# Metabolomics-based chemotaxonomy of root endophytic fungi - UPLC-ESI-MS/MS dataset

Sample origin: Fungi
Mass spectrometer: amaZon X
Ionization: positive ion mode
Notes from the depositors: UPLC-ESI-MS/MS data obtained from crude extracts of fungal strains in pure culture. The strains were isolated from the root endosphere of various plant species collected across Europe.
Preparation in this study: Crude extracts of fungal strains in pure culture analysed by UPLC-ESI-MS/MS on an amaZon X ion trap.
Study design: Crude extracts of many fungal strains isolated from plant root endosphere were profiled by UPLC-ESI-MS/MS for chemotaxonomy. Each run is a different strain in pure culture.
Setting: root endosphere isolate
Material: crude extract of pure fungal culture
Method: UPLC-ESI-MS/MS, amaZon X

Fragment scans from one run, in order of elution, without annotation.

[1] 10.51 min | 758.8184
740.4102 999
741.4196 686
578.3287 315
675.3258 297
739.3987 244
453.0219 173
709.0236 163
675.0306 152
725.5220 147
743.4312 138
677.2078 134
479.0844 132
597.9593 132
576.1781 112
659.3033 103
657.3034 102
579.2013 99
742.4486 96
640.3035 91
503.1468 83
622.3659 82
678.2769 79

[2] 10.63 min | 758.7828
675.2877 999
671.4264 413
677.3056 413
740.3564 368
742.1479 269
676.4506 259
596.1138 257
475.7718 252
685.2094 238
478.0668 235
582.8344 229
507.1794 227
377.3034 226
704.1467 210
441.9905 210
598.5851 203
524.8345 195
677.0130 194
455.2734 187
531.9907 186
653.0532 182
431.8966 176

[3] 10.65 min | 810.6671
498.1865 999
480.2112 601
481.2934 295
482.2260 285
500.2332 242
547.0469 179
499.1809 168
728.1502 135
727.1981 129
729.3592 118
791.3298 117
372.9692 102
746.2476 78
355.7301 65
501.2757 65
563.0562 64
728.9966 64
512.9355 57
483.1356 53
547.2203 52
791.5576 50
543.1692 50

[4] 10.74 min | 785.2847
599.2770 999
395.0419 872
581.2659 757
413.0819 553
582.1985 505
669.2556 289
396.0777 187
600.2782 187
504.1533 140
597.1180 131
767.4156 105
766.6089 104
670.1704 97
563.2795 93
413.9963 89
296.9429 89
483.0626 88
583.1188 86
357.0219 81
474.1747 76
472.2154 75
623.3171 74

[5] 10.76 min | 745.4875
547.1634 999
727.1821 636
541.1105 564
524.1703 417
726.2607 403
523.1074 384
337.0283 360
355.0410 357
603.4121 340
604.4080 332
372.9445 327
354.8390 313
522.0259 279
725.4548 220
617.1469 178
558.1463 171
540.0964 156
709.2756 149
559.1230 149
662.0014 146
459.1086 144
354.1347 142

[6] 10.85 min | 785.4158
581.2483 999
413.0078 919
599.2861 894
395.0276 738
600.2411 293
582.3026 280
414.0414 205
396.0790 104
767.3712 101
601.3015 78
563.2000 75
583.3276 64
437.0465 52
227.0126 50
669.3027 50
456.3145 47
710.3220 45
504.0954 45
377.0245 44
637.2817 42
296.9708 42
483.2022 37

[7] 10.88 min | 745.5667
355.0112 999
337.0618 720
727.1088 678
373.0417 619
727.3293 597
541.1702 540
728.3668 423
604.5052 363
603.4023 337
522.9351 313
356.0129 298
540.8542 258
729.2065 245
523.1667 234
368.9298 221
726.3110 206
603.5881 203
699.1657 191
524.2332 164
547.0085 163
398.9596 147
540.5076 145

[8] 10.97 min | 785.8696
599.2875 999
413.0588 920
581.2800 910
395.0977 639
600.2471 358
582.2401 306
396.0744 203
723.4663 188
414.0487 179
437.0547 78
483.0904 73
724.4825 63
601.3320 60
725.3643 58
563.3474 55
227.0407 54
767.3906 51
641.3076 44
583.2120 39
537.2706 38
519.2441 37
377.0657 36

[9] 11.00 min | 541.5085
523.1636 999
337.0428 327
524.0811 304
187.0153 264
168.9996 230
354.9723 163
356.0722 55
522.5373 41
150.9349 40
313.0288 35
337.9694 26
169.9464 25
505.1233 22
319.0730 21
186.0779 20

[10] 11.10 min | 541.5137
523.1227 999
355.0660 234
336.8706 220
412.8033 212
375.0532 193
524.0645 173
238.9281 159
186.9582 142
169.1110 116
523.5392 115
437.0218 112
412.1156 101
430.2090 101
249.0843 100
151.9282 90
339.1466 88
447.0525 82
337.0194 78
463.1550 69
353.8029 67
458.9903 62
460.0839 61

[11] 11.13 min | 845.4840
541.2234 999
372.8837 580
827.2998 419
745.1100 392
681.0372 384
746.4280 336
762.2718 334
727.3790 286
745.4885 280
542.1552 278
531.1691 269
826.3589 258
763.2166 245
551.3575 231
843.5639 223
725.9716 221
841.6470 221
798.0646 204
745.2861 204
474.1470 199
578.7429 195
800.5726 193

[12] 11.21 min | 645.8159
436.9812 999
439.0027 615
564.9331 322
437.9858 318
327.0168 148
615.1546 142
248.9895 117
619.1378 117
562.0396 110
568.1228 93
325.9931 92
441.0630 91
392.8905 87
455.0123 85
618.2576 84
342.9295 79
380.9605 74
506.9655 72
613.1704 72
585.4324 71
230.9586 66
383.0983 66

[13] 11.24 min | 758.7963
547.1648 999
678.1505 668
740.2667 283
742.3165 279
675.1171 255
739.4097 240
740.4567 240
502.1483 205
677.2697 194
448.9102 191
741.5214 189
579.4281 171
480.1755 167
296.9177 165
671.3607 149
424.8658 141
435.0172 133
722.6782 133
659.9286 133
345.0530 128
455.0027 124
620.2832 123

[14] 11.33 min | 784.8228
521.2322 999
758.4843 709
505.0837 705
613.3813 692
739.3350 684
765.3577 658
599.2433 653
581.1007 643
396.0615 635
678.3500 601
645.2725 592
701.0328 542
766.4749 535
704.1786 511
737.3385 509
753.0563 488
722.0623 478
701.9518 452
766.1424 443
412.9789 432
669.3030 431
601.3994 424

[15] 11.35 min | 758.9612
547.1313 999
741.2808 180
740.4544 178
677.0923 125
737.9704 112
757.4024 107
503.2104 102
503.0416 99
334.9280 97
326.9807 96
479.0990 95
605.2716 92
739.3317 92
577.7797 90
663.8347 79
306.7718 76
630.9052 74
564.3352 73
265.0731 70
730.4683 69
575.3286 68
684.7122 64

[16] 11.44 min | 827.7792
641.2960 999
623.2941 698
413.0392 469
437.0804 453
767.4025 415
642.3495 331
624.3194 258
768.4834 254
377.0384 218
581.2473 184
563.2639 129
605.2607 88
765.5241 82
643.2454 80
767.5443 74
769.4243 68
438.1938 66
378.0232 64
437.9415 64
545.2354 61
525.1427 54
564.1907 50

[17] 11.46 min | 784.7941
481.0673 999
505.1299 576
599.2127 431
767.1124 359
597.1868 354
701.0175 311
413.0254 309
766.4479 251
581.4113 240
725.3753 225
702.0810 224
643.3079 216
623.3551 216
504.0081 207
529.2660 206
601.1906 201
522.2617 196
295.0724 196
296.0218 183
757.3972 182
549.2917 175
336.9282 170

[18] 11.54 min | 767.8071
599.2729 999
563.2421 408
413.0936 376
600.2405 325
395.0510 246
564.2309 146
765.4802 114
414.0636 86
377.0415 71
396.1040 50
601.1886 47
227.0119 31
351.0409 31
537.2404 27
465.0646 27
545.1791 26

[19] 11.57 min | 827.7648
541.0118 999
727.3432 544
540.6506 503
726.2471 378
744.3815 266
542.0067 234
768.4726 197
455.0631 163
581.1763 159
767.5274 156
641.3643 149
728.3664 125
354.9132 119
641.0929 118
523.1559 110
540.1239 104
808.4307 101
524.0513 92
725.7745 85
745.0723 83
395.0528 82
438.1149 81

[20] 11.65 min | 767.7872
599.2960 999
563.2596 503
413.0541 393
600.2881 342
395.0354 287
564.2255 155
747.3456 112
651.3506 88
396.0709 87
597.3638 87
377.0185 85
748.2978 83
765.4780 73
601.2922 65
414.0331 62
565.2292 54
747.0522 51
749.2546 42
490.9976 40
226.9995 35
465.0069 33
545.1918 32

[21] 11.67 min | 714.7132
696.3137 999
640.3630 533
697.3317 350
641.3692 237
697.0036 144
695.5264 105
694.5875 64
383.0143 41
310.0295 37
638.4041 35
666.3965 34
573.2275 27
623.3046 26
433.1138 24

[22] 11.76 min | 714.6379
696.3492 999
697.3011 358
640.2953 356
641.3445 192
695.3031 60
575.3631 55
433.0427 48
309.9819 42
694.6270 36
434.1365 30
696.8522 26
622.2963 24

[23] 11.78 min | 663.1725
581.1262 999
582.1307 562
334.0005 506
549.1033 162
661.3677 135
331.9803 126
581.5814 118
583.0532 115
516.9792 100
276.9819 100
438.9674 99
335.9801 87
440.0699 78
322.0222 66
580.2990 64
304.8849 64
607.3268 63
551.1316 62
259.9281 60
364.9471 59
454.9312 58
646.1915 55

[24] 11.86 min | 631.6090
423.0054 999
599.1565 237
423.9897 212
441.0353 171
326.9965 160
603.1948 81
600.1810 79
198.9689 65
230.9190 65
395.0648 59
390.9794 56
326.0052 39
328.0384 38
455.0160 36
604.2043 34
229.9577 26
509.0292 25
310.9161 25
424.9237 24
397.0798 24
490.9602 24
335.0507 23

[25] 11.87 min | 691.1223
609.1122 999
610.0986 369
305.0523 247
609.5574 242
577.1537 138
545.1200 87
272.9970 85
611.0964 62
306.0225 56
608.2102 54
369.0844 39
578.0322 35
610.6603 32
291.1326 28
401.0303 27
607.9857 26
546.0564 21

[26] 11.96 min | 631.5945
422.9883 999
326.9678 368
423.9910 243
440.9881 200
599.2308 185
600.1538 112
604.2247 78
325.9470 74
230.9429 64
390.9804 57
327.9751 57
603.1825 47
455.0158 47
198.9050 45
395.0770 40
571.2681 37
397.0064 36
229.9389 30
310.9229 26
491.0339 25
379.0829 25
214.9810 25

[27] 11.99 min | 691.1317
609.2069 999
609.9486 396
304.9841 373
610.2023 280
272.9408 187
577.2039 176
545.0505 143
611.1362 143
609.6677 102
305.9883 95
576.9175 74
290.9750 60
606.8310 55
613.3024 55
359.0533 50
671.3279 46
608.0148 45
203.0460 44
543.3802 42
643.5021 42
564.6544 41
615.3413 41

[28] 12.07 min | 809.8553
641.3162 999
605.2773 539
642.2841 372
413.0656 357
437.0805 266
581.3030 245
606.2531 188
749.4343 185
419.0660 104
750.4744 96
582.3180 78
643.2701 68
377.0907 64
414.1073 54
438.0903 53
545.3149 44
587.2488 42
807.5224 31
607.2417 30
546.2615 25
420.0790 24
751.3604 21

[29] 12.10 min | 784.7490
479.2279 999
767.3437 605
703.4028 553
768.4737 520
481.1203 457
502.1114 400
702.0742 383
749.3276 350
748.4828 320
545.1074 310
764.5040 274
701.2197 262
327.1813 259
766.4097 252
295.9480 250
667.4283 232
472.1183 231
700.3372 230
598.2433 227
561.1171 226
722.4952 225
750.2929 218

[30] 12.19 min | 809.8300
641.3202 999
728.1188 966
729.1169 475
749.3746 408
642.2900 385
605.2888 374
437.0385 218
771.4301 204
726.0975 156
791.2458 147
694.3323 141
582.3834 138
419.0656 135
792.4687 134
606.2436 130
481.2108 127
710.2109 126
665.1564 120
731.2797 116
581.8678 106
727.4020 99
750.5453 97
